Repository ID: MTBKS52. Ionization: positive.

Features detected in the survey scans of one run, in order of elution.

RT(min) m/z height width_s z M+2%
8.47 113.970 4.4e1 3 - -
8.47 110.524 9.1e0 4 - -
8.48 149.970 1.4e1 4 - -
8.48 139.035 1.1e1 3 - -
8.48 188.981 1.1e1 4 - -
8.48 301.913 7.1e0 5 - -
8.49 110.519 8.9e0 4 - -
8.49 129.036 7.1e0 4 - -
8.49 124.971 5.1e0 3 - -
8.51 141.960 7.6e1 9 - -
8.51 111.514 1.7e1 4 - -
8.51 101.071 1.1e1 4 - -
8.51 185.970 1.0e1 3 - -
8.52 184.986 5.5e1 6 - -
8.53 300.893 4.1e0 3 - -
8.54 114.971 1.1e1 3 - -
8.55 304.895 8.1e0 5 - -
8.56 102.014 1.7e1 6 - -
8.57 124.965 6.3e0 3 - -
8.58 141.964 6.7e1 6 - -
8.59 141.015 7.0e0 7 - -
8.62 113.967 4.3e1 4 - -
8.62 142.968 1.2e1 6 - -
8.62 187.980 1.1e1 5 - -
8.63 143.957 2.9e1 4 - -
8.63 112.957 8.1e0 5 - -
8.63 115.962 1.1e1 13 - -
8.63 101.082 7.1e0 4 - -
8.63 139.025 6.1e0 5 - -
8.64 140.987 2.0e1 3 - -
8.64 146.978 6.1e0 5 - -
8.65 241.887 3.5e1 4 - -
8.65 100.508 2.9e1 10 - -
8.66 110.019 6.9e1 4 - -
8.66 159.966 3.7e1 4 - -
8.67 138.976 4.1e0 4 - -
8.68 101.073 1.0e1 4 - -
8.68 144.982 6.8e0 4 - -
8.68 110.515 6.1e0 5 - -
8.68 172.980 1.9e1 5 - -
8.68 112.516 1.7e1 4 - -
8.69 125.992 6.1e0 5 - -
8.70 113.018 2.4e1 3 - -
8.70 124.958 5.1e0 6 - -
8.71 153.985 1.8e1 5 - -
8.72 110.020 7.1e1 26 - -
8.72 111.521 3.0e1 16 - -
8.72 110.522 1.0e1 5 - -
8.73 113.969 4.8e1 3 - -
8.75 141.963 7.3e1 7 - -
8.75 184.988 6.1e1 5 - -
8.75 128.958 4.2e1 4 - -
8.75 243.871 7.7e0 4 - -
8.75 146.981 7.1e0 4 - -
8.77 282.899 1.4e1 6 - -
8.77 112.967 1.3e1 5 - -
8.78 139.993 1.6e1 4 - -
8.79 176.973 1.3e1 10 - -
8.79 188.970 7.1e0 5 - -
8.79 142.957 6.1e0 4 - -
8.80 143.963 3.2e1 3 - -
8.80 112.515 1.2e1 4 - -
8.82 271.882 5.1e0 2 - -
8.83 153.983 2.1e1 2 - -
8.85 159.971 2.5e1 4 - -
8.85 113.965 4.2e1 7 - -
8.85 101.080 9.1e0 6 - -
8.86 165.992 1.5e1 6 - -
8.86 100.012 1.1e1 7 - -
8.87 141.959 6.3e1 6 - -
8.88 131.979 9.1e0 3 - -
8.89 125.980 4.4e0 4 - -
8.90 128.956 5.2e1 4 - -
8.90 126.962 7.1e0 3 - -
8.91 141.963 6.8e1 3 - -
8.91 140.957 1.1e1 5 - -
8.91 119.062 7.1e0 4 - -
8.92 100.512 2.6e1 7 - -
8.92 148.957 5.1e0 6 - -
8.93 184.986 5.5e1 6 - -
8.93 154.991 3.5e1 3 - -
8.93 102.028 1.6e1 4 - -
8.93 145.956 1.1e1 6 - -
8.95 114.974 1.0e1 5 - -
8.97 156.981 1.8e1 5 - -
8.97 102.023 9.7e0 5 - -
8.98 155.017 1.6e1 3 - -
8.98 282.913 1.2e1 6 - -
9.00 144.987 9.1e0 5 - -
9.01 100.507 2.8e1 7 - -
9.02 110.521 8.1e0 3 - -
9.03 241.906 3.4e1 4 - -
9.03 142.989 1.9e1 6 - -
9.03 222.040 1.5e1 5 - -
9.03 102.012 1.2e1 4 - -
9.04 143.960 2.3e1 8 - -
9.04 115.964 1.2e1 5 - -
9.05 113.966 4.1e1 3 - -
9.05 130.008 1.7e1 7 - -
9.06 128.953 4.5e1 8 - -
9.06 105.069 4.2e1 14 - -
9.06 126.962 1.1e1 5 - -
9.06 795.332 6.4e1 7 - -
9.06 486.088 5.7e1 3 - -
9.06 101.065 1.3e1 3 - -
9.07 157.043 6.7e0 4 - -
9.11 187.966 1.0e1 4 - -
9.11 101.086 8.1e0 8 - -
9.11 147.988 6.2e0 5 - -
9.12 790.357 1.8e1 7 - -
9.13 141.966 7.5e1 9 - -
9.13 121.068 4.5e1 5 - -
9.14 486.101 5.6e1 7 - -
9.14 112.520 1.7e1 6 - -
9.17 419.232 7.9e1 4 - -
9.17 288.272 9.7e0 5 - -
9.17 432.241 8.2e1 7 - -
9.17 110.020 6.9e1 10 - -
9.18 111.522 3.4e1 18 - -
9.19 410.171 7.9e1 4 - -
9.19 141.962 6.8e1 5 - -
9.19 467.238 6.1e1 3 - -
9.20 113.967 5.1e1 8 - -
9.20 100.508 3.0e1 7 - -
9.20 165.980 1.0e1 4 - -
9.21 303.882 2.6e1 5 - -
9.21 139.985 2.2e1 3 - -
9.21 176.959 8.1e0 5 - -
9.22 153.984 2.4e1 8 - -
9.22 185.984 7.5e0 4 - -
9.23 182.981 4.4e1 3 - -
9.23 171.999 3.1e1 4 - -
9.25 187.950 1.3e1 4 - -
9.28 258.883 2.7e1 3 - -
9.28 144.984 1.2e1 3 - -
9.28 111.520 3.5e1 4 - -
9.29 128.950 3.2e1 5 - -
9.29 149.951 1.5e1 4 - -
9.30 145.957 2.0e1 6 - -
9.31 141.964 8.4e1 8 - -
9.31 102.037 1.1e1 5 - -
9.31 313.905 6.1e0 5 - -
9.32 130.013 1.3e1 4 - -
9.32 129.039 7.1e0 5 - -
9.33 154.997 3.8e1 3 - -
9.33 102.012 1.2e1 4 - -
9.34 128.963 3.7e1 3 - -
9.34 100.510 3.6e1 8 - -
9.34 101.517 3.0e0 4 - -
9.34 156.967 2.6e1 7 - -
9.35 165.972 9.1e0 6 - -
9.37 125.961 5.1e0 6 - -
9.40 159.968 2.8e1 10 - -
9.40 149.955 2.5e1 4 - -
9.40 130.009 1.0e1 3 - -
9.41 169.986 2.2e1 7 - -
9.41 165.991 1.4e1 3 - -
9.41 124.959 6.1e0 5 - -
9.42 112.516 1.9e1 7 - -
9.42 275.871 1.3e1 3 - -
9.42 155.976 5.1e0 6 - -
9.43 115.957 6.7e0 7 - -
9.43 263.872 4.1e0 4 - -
9.44 101.017 6.1e0 5 - -
9.46 111.979 1.9e1 5 - -
9.47 110.019 6.9e1 10 - -
9.47 114.963 1.1e1 6 - -
9.47 110.525 1.0e1 3 - -
9.49 100.512 3.8e1 12 - -
9.50 113.020 2.6e1 5 1 -
9.50 101.069 1.8e1 9 - -
9.50 156.998 1.4e1 4 - -
9.50 408.856 2.2e0 4 - -
9.51 145.000 7.0e0 3 - -
9.53 102.005 7.1e0 5 - -
9.55 112.966 9.1e0 3 - -
9.56 171.993 2.8e1 8 - -
9.56 157.028 1.0e1 7 - -
9.56 110.532 8.9e0 3 - -
9.57 111.524 3.6e1 4 - -
9.57 139.026 1.0e1 4 - -
9.58 109.017 4.1e0 4 - -
9.59 184.986 6.7e1 5 - -
9.59 142.973 9.5e0 4 - -
9.60 113.013 2.2e1 4 - -
9.61 156.971 3.5e1 5 - -
9.61 182.980 4.0e1 4 - -
9.61 114.979 8.1e0 5 - -
9.61 350.283 6.1e0 5 - -
9.64 112.520 2.1e1 5 - -
9.66 101.044 9.2e0 5 - -
9.66 125.965 7.8e0 5 - -
9.67 148.962 7.1e0 6 - -
9.68 101.068 1.4e1 4 - -
9.69 119.051 4.1e0 6 - -
9.70 154.983 3.2e1 13 - -
9.70 127.967 5.1e0 5 - -
9.72 143.965 3.7e1 10 - -
9.72 113.968 3.9e1 4 - -
9.73 102.026 1.4e1 4 - -
9.73 110.518 1.2e1 6 - -
9.76 113.022 1.8e1 3 - -
9.76 223.982 1.6e1 5 - -
9.76 170.006 1.3e1 4 - -
9.76 112.966 1.3e1 4 - -
9.77 108.021 4.1e0 4 - -
9.78 159.970 3.5e1 5 - -
9.78 100.015 1.0e1 8 - -
9.78 137.965 5.1e0 3 - -
9.78 399.849 4.7e0 5 - -
9.79 102.099 6.4e0 5 - -
9.79 184.094 3.0e0 4 - -
9.80 113.964 3.5e1 5 - -
9.82 139.998 2.0e1 5 - -
9.83 101.508 6.1e0 5 - -
9.83 111.522 3.7e1 16 - -
9.83 171.989 3.1e1 3 - -
9.83 156.968 3.0e1 5 - -
9.83 199.993 1.9e1 6 - -
9.84 114.020 7.1e0 6 - -
9.85 113.967 4.1e1 2 - -
9.85 100.019 1.0e1 4 - -
9.86 245.876 9.1e0 4 - -
9.87 142.991 1.6e1 3 - -
9.89 153.977 1.5e1 5 - -
9.89 130.965 7.7e1 4 1 -
9.90 149.969 1.8e1 5 - -
9.90 142.962 1.0e1 5 - -
9.91 258.885 2.8e1 5 - -
9.91 195.988 1.0e1 3 - -
9.92 157.046 7.3e0 6 - -
9.92 112.974 6.1e0 4 - -
9.93 113.015 2.7e1 3 - -
9.93 148.473 5.1e0 3 - -
9.94 169.969 1.6e1 5 - -
9.95 156.963 2.2e1 5 - -
9.95 147.973 1.8e1 3 - -
9.95 185.988 8.1e0 3 - -
9.95 151.979 5.8e0 4 - -
9.96 109.513 3.0e0 5 - -
9.97 109.033 5.1e0 4 - -
9.99 111.523 4.5e1 12 - -
9.99 154.991 3.0e1 4 - -
9.99 112.968 1.6e1 2 - -
9.99 187.956 7.4e0 5 - -
9.99 101.516 5.1e0 8 - -
10.01 114.964 1.0e1 4 - -
10.02 147.972 1.7e1 4 - -
10.02 110.516 1.3e1 4 - -
10.02 304.868 9.1e0 4 - -
10.03 182.981 5.4e1 5 - -
10.03 201.000 1.5e1 7 - -
10.03 101.047 7.1e0 6 - -
10.04 100.511 4.6e1 4 - -
10.04 160.982 1.5e1 6 - -
10.05 110.526 1.3e1 3 - -
10.05 100.011 1.1e1 9 - -
10.05 437.203 2.6e1 8 - -
10.05 341.825 3.0e0 5 - -
10.06 172.980 2.2e1 4 - -
10.06 153.985 1.7e1 6 - -
10.07 115.962 1.1e1 6 - -
10.07 101.502 4.1e0 4 - -
10.08 303.892 3.0e1 6 - -
10.08 156.971 2.7e1 5 - -
10.08 112.526 1.9e1 4 - -
10.08 101.008 8.1e0 5 - -
10.08 183.989 7.7e0 4 - -
10.08 117.927 7.1e0 4 - -
10.10 207.012 4.1e0 6 - -
10.11 446.295 1.7e1 4 - -
10.11 128.951 3.7e1 5 - -
10.11 140.993 2.6e1 4 - -
10.11 185.971 7.9e0 4 - -
10.12 242.894 1.3e1 3 - -
10.12 126.981 6.1e0 12 - -
10.16 100.511 4.4e1 5 - -
10.16 147.978 1.5e1 5 - -
10.17 223.986 1.8e1 4 - -
10.17 101.074 1.7e1 8 - -
10.17 126.972 1.0e1 5 - -
10.18 141.966 8.6e1 7 - -
10.18 337.268 2.2e1 4 - -
10.18 701.380 1.1e1 4 - -
10.19 143.960 4.0e1 4 - -
10.21 699.359 4.9e1 5 - -
10.21 165.976 1.3e1 4 - -
10.22 242.890 1.5e1 9 - -
10.23 130.971 9.2e1 7 - -
10.23 112.512 1.9e1 5 - -
10.23 245.895 5.3e0 3 - -
10.24 261.256 3.7e0 4 - -
10.25 184.987 9.1e1 18 - -
10.25 111.521 3.9e1 5 - -
10.25 171.998 2.6e1 4 - -
10.25 366.147 2.0e1 6 - -
10.26 154.993 3.6e1 8 - -
10.27 144.980 1.3e1 5 - -
10.27 366.636 5.1e0 5 - -
10.27 109.510 4.1e0 4 - -
10.29 113.962 2.7e1 4 - -
10.29 254.933 8.1e0 6 - -
10.29 109.019 5.1e0 4 - -
10.30 113.013 3.1e1 3 - -
10.31 191.201 4.1e0 5 - -
10.32 102.031 8.1e0 4 - -
10.32 128.952 3.2e1 4 - -
10.32 125.987 1.1e1 3 - -
10.34 142.990 1.3e1 4 - -
10.34 497.279 1.1e1 4 - -
10.34 280.895 6.1e0 4 - -
10.34 101.102 5.1e0 3 - -
10.36 111.523 4.7e1 6 - -
10.37 112.966 1.2e1 6 - -
10.38 184.989 9.2e1 9 - -
10.38 113.968 4.4e1 5 1 19
10.38 110.526 1.7e1 3 - -
10.38 148.465 3.0e0 4 - -
10.39 113.013 2.2e1 4 - -
10.39 147.966 1.5e1 5 - -
10.41 154.990 3.5e1 6 - -
10.42 100.011 9.1e0 6 - -
10.43 141.965 8.5e1 8 - -
10.43 114.014 7.1e0 9 - -
10.43 139.979 2.3e1 5 - -
10.44 115.969 1.4e1 5 - -
10.44 124.966 5.4e0 5 - -
10.44 113.521 4.1e0 4 - -
10.45 128.970 1.4e1 5 - -
10.46 353.268 5.4e1 5 - -
10.46 111.525 4.8e1 4 - -
10.46 110.520 1.3e1 6 - -
10.47 130.969 9.2e1 7 - -
10.47 137.987 6.1e0 4 - -
10.48 139.988 2.5e1 7 - -
10.48 700.327 2.4e1 4 - -
10.48 114.967 1.1e1 4 - -
10.49 144.992 1.1e1 4 - -
10.49 169.985 1.5e1 7 - -
10.49 102.022 1.3e1 5 - -
10.51 141.966 8.3e1 4 - -
10.51 113.018 3.7e1 9 - -
10.51 145.960 1.6e1 5 - -
10.52 128.949 2.7e1 8 - -
10.53 113.971 3.7e1 4 - -
10.53 112.518 2.7e1 6 - -
10.54 241.886 5.8e1 12 - -
10.54 158.010 2.9e1 6 - -
10.54 391.277 6.1e0 6 - -
10.57 128.961 3.6e1 4 - -
10.57 171.989 2.3e1 3 - -
10.58 100.012 1.6e1 5 - -
10.59 140.993 2.1e1 4 - -
10.59 169.979 1.8e1 5 - -
10.60 165.980 1.4e1 6 - -
10.60 511.772 5.1e0 4 - -
10.60 259.909 7.0e0 4 - -
10.61 275.890 7.7e0 8 - -
10.62 113.967 4.5e1 4 - -
10.62 102.038 8.0e0 4 - -
10.65 143.962 4.9e1 3 - -
10.65 166.977 7.1e0 5 - -
10.65 366.114 5.1e0 3 - -
10.65 112.951 5.1e0 5 - -
10.65 110.522 1.3e1 9 - -
10.66 110.020 8.9e1 85 - -
10.66 154.986 4.4e1 3 - -
10.66 126.976 6.7e0 5 - -
10.67 128.970 2.5e1 4 - -
10.68 130.970 8.7e1 12 - -
10.68 113.010 1.9e1 3 - -
10.70 100.511 4.9e1 39 - -
10.71 167.008 9.0e0 5 - -
10.71 275.849 7.1e0 4 - -
10.71 102.082 4.1e0 5 - -
10.72 147.975 1.4e1 4 - -
10.73 111.519 4.2e1 7 - -
10.76 112.967 1.3e1 6 - -
10.76 599.713 4.1e0 4 - -
10.76 110.519 1.1e1 4 - -
10.77 182.980 5.2e1 5 - -
10.77 147.961 1.7e1 4 - -
10.79 112.517 3.6e1 6 - -
10.79 100.021 7.5e0 3 - -
10.80 112.522 3.5e1 9 - -
10.81 130.966 6.1e1 10 - -
10.81 117.962 9.9e0 6 - -
10.81 195.981 8.1e0 6 - -
10.82 140.003 1.4e1 4 - -
10.82 111.522 4.9e1 9 - -
10.82 113.020 3.4e1 7 - -
10.82 114.970 4.6e0 8 - -
10.85 110.517 1.8e1 5 - -
10.86 141.964 9.2e1 4 - -
10.86 113.967 4.1e1 3 - -
10.87 236.931 8.1e0 5 - -
10.87 157.999 2.4e1 10 - -
10.87 101.513 7.1e0 5 - -
10.88 112.971 9.1e0 3 - -
10.90 115.964 1.2e1 7 - -
